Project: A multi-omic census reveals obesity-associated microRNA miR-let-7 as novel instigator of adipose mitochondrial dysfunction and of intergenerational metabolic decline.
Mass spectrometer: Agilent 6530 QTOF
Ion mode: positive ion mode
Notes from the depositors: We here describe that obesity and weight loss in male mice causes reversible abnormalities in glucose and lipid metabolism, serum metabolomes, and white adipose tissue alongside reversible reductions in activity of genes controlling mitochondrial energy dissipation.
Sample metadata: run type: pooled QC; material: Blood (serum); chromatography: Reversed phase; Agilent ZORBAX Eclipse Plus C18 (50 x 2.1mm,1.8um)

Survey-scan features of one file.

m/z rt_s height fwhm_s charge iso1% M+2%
45.034 227 1.4e3 2 - - -
121.139 227 4.1e3 2 - - -
150.050 227 7.8e2 2 - - -
163.095 227 4.3e3 2 - - -
191.091 227 3.7e3 2 - - -
447.183 227 2.0e3 1 - - -
293.055 227 1.5e3 2 - - -
781.135 227 1.3e3 1 - - -
263.022 227 1.2e3 1 - - -
151.037 227 8.7e2 10 - - -
713.220 228 3.9e3 1 1 41 -
484.757 228 2.2e3 2 - - -
124.029 228 1.8e3 1 - - -
103.040 228 1.7e3 3 - - -
132.013 228 1.1e3 2 - - -
849.195 228 1.0e3 1 - - -
417.062 228 2.9e3 2 - - -
64.077 228 7.9e2 4 - - -
401.095 228 4.2e3 2 - - -
601.299 228 2.5e3 2 2 80 -
269.042 228 1.7e3 3 - - -
387.112 228 1.7e3 1 - - -
619.118 228 1.5e3 2 - - -
245.063 228 1.1e3 3 - - -
176.127 228 8.9e2 2 - - -
451.132 229 3.3e3 2 1 19 -
269.039 229 1.9e3 3 - - -
90.509 229 1.5e3 14 - - -
116.978 229 1.0e3 2 - - -
187.091 229 8.2e2 4 - - -
365.158 229 3.8e3 2 3 49 -
362.178 229 3.0e3 2 - - -
355.173 229 1.9e3 3 3 51 -
423.078 229 1.3e3 2 - - -
340.198 229 3.8e3 2 - - -
356.227 229 3.0e3 2 - - -
547.737 229 2.3e3 2 - - -
539.251 229 1.7e3 2 - - -
359.839 229 1.5e3 3 - - -
943.998 229 9.3e2 6 - - -
